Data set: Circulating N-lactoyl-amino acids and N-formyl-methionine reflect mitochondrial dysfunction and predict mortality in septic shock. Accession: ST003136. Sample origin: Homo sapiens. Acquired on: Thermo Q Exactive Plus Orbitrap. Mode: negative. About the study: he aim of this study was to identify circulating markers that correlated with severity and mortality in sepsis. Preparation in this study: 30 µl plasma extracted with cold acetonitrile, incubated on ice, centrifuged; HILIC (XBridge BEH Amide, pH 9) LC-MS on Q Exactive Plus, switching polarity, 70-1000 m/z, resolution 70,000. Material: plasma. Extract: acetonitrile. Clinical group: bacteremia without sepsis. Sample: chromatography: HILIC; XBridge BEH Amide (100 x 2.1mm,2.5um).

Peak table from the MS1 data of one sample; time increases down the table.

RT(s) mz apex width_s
238 480.178 3.1e4 9
239 99.046 4.2e5 5
239 270.798 3.8e5 13
239 173.004 3.0e5 8
239 130.957 1.9e5 8
239 326.760 1.8e5 11
239 293.176 1.5e5 13
239 236.057 1.1e5 8
239 175.001 1.0e5 8
239 324.763 9.6e4 10
239 329.153 8.0e4 13
239 132.954 7.6e4 8
239 172.098 6.8e4 5
239 330.754 6.7e4 9
239 344.731 6.3e4 9
239 263.140 4.4e4 5
239 446.671 4.3e4 6
239 143.021 3.6e4 10
239 94.030 3.5e4 13
239 223.040 3.4e4 5
239 116.072 3.0e4 6
240 230.997 4.0e5 6
240 131.071 1.8e5 8
240 330.138 6.5e4 7
240 187.061 6.1e4 5
240 279.023 4.3e4 5
240 141.012 2.9e4 6
241 84.951 5.4e5 17
241 199.805 4.4e5 5
241 443.156 3.9e5 9
241 261.008 2.7e5 10
241 209.013 1.1e5 5
241 174.023 9.6e4 5
241 185.022 8.2e4 6
241 250.982 8.1e4 5
241 153.869 6.7e4 4
241 327.072 4.9e4 9
243 227.104 5.7e5 5
243 133.051 4.1e5 6
243 273.108 3.3e5 6
243 90.028 1.8e5 4
243 119.017 1.1e5 19
243 109.041 7.9e4 21
243 275.036 6.6e4 18
243 84.029 3.5e4 6
244 239.060 5.1e5 6
244 165.019 3.5e5 5
244 243.018 2.7e5 6
244 539.250 2.5e5 5
244 116.051 2.3e5 6
244 241.056 1.7e5 7
244 156.013 1.7e5 121
244 142.910 9.8e4 14
244 127.001 8.9e4 16
245 89.052 5.6e5 10
245 188.056 4.3e5 6
245 270.976 3.9e5 12
245 319.000 3.8e5 7
245 131.035 3.4e5 8
245 303.012 2.8e5 11
245 400.098 2.7e5 5
245 320.997 2.5e5 7
245 541.265 2.4e5 4
245 376.958 2.4e5 8
245 335.116 2.3e5 7
245 92.022 2.2e5 8
245 302.110 2.2e5 4
245 378.956 1.8e5 8
245 305.009 1.6e5 9
245 89.013 1.4e5 9
245 196.008 1.3e5 12
245 287.990 1.3e5 12
245 487.113 1.3e5 5
245 238.055 1.1e5 14
245 137.024 9.9e4 4
246 428.157 6.9e5 6
246 291.996 6.7e5 13
246 174.038 5.9e5 7
246 288.986 5.1e5 12
246 273.986 5.0e5 6
246 425.147 5.0e5 6
246 171.027 4.3e5 9
246 359.081 3.8e5 6
246 356.070 3.3e5 5
246 215.033 3.2e5 10
246 179.056 2.9e5 6
246 279.012 2.7e5 6
246 195.066 2.1e5 7
246 129.019 2.1e5 7
246 114.024 2.0e5 8
246 342.066 1.5e5 8
246 99.020 1.5e5 105
246 436.914 1.4e5 6
246 272.989 1.2e5 10
246 125.001 1.2e5 6
246 217.030 1.1e5 7
246 134.892 9.9e4 11
246 442.142 9.6e4 17
246 246.075 9.0e4 8
246 380.953 8.0e4 7
246 158.061 7.2e4 18
247 196.048 6.6e5 7
247 207.077 6.6e5 9
247 185.076 6.4e5 6
247 221.012 5.5e5 6
247 93.039 5.4e5 6
247 74.024 5.1e5 7
247 71.014 4.5e5 8
247 222.030 1.8e5 7
247 146.061 1.7e5 9
247 291.000 1.5e5 13
247 328.141 1.5e5 6
247 167.932 8.9e4 13
248 115.020 6.2e5 9
248 103.035 4.9e5 7
248 103.029 4.2e5 5
248 103.047 3.4e5 5
248 117.034 3.0e5 9
248 160.040 2.0e5 12
248 262.986 2.0e5 10
250 117.056 6.9e5 8
250 267.109 6.8e5 6
250 229.069 6.3e5 6
250 207.087 4.8e5 6
250 103.052 4.7e5 3
250 103.046 3.8e5 6
250 275.094 2.4e5 8
250 149.993 2.3e5 9
250 146.983 2.0e5 8
250 389.152 1.8e5 7
250 209.067 1.2e5 7
251 103.005 4.9e5 7
251 471.244 2.4e5 7
251 271.626 1.0e5 12
252 280.071 3.8e5 7
252 244.094 2.4e5 7
252 282.068 1.2e5 7
252 160.999 9.9e4 9
252 278.965 8.8e4 5
253 427.218 6.5e5 7
253 119.947 4.8e5 24
253 146.966 1.6e5 14
253 121.944 1.4e5 25
253 154.062 1.4e5 12
253 144.046 1.4e5 18
253 171.139 8.2e4 51
253 284.268 4.8e4 19
254 221.006 6.5e5 6
254 84.951 6.3e5 7
254 116.072 4.9e5 6
254 210.932 4.6e5 6
254 129.019 3.7e5 7
254 160.842 3.0e5 5
254 173.057 3.0e5 6
254 210.842 2.9e5 12
254 419.169 2.5e5 5
254 167.837 2.2e5 6
254 132.868 2.1e5 13
254 99.009 2.1e5 6
254 169.834 2.0e5 5
254 312.909 1.8e5 6
254 190.072 1.8e5 5
254 250.982 1.7e5 7
254 284.775 1.5e5 8
254 332.916 1.5e5 5
254 174.017 1.4e5 5
254 159.077 1.4e5 6
254 177.016 1.3e5 5
254 272.795 1.3e5 7
254 182.032 1.3e5 27
254 130.957 1.2e5 5
254 285.146 1.2e5 7
254 215.104 1.1e5 6
254 287.058 1.1e5 5
254 229.049 1.1e5 6
254 212.839 1.1e5 8
254 209.934 1.0e5 6
254 397.125 9.9e4 5
254 328.757 9.8e4 8
254 286.772 9.8e4 6
254 98.949 9.7e4 26
254 419.229 9.5e4 6
254 200.986 9.1e4 8
254 256.117 9.1e4 6
254 463.196 8.3e4 5
254 168.836 8.1e4 25
254 299.045 7.7e4 8
254 223.098 7.6e4 5
254 250.073 6.9e4 6
254 92.047 6.6e4 6
254 172.830 6.6e4 12
254 263.104 5.1e4 5
254 235.045 4.4e4 6
254 127.040 4.3e4 29
255 212.091 6.1e5 7
255 131.084 5.7e5 7
255 330.919 3.5e5 6
255 375.143 2.2e5 5
255 553.229 1.7e5 6
255 115.921 1.5e5 15
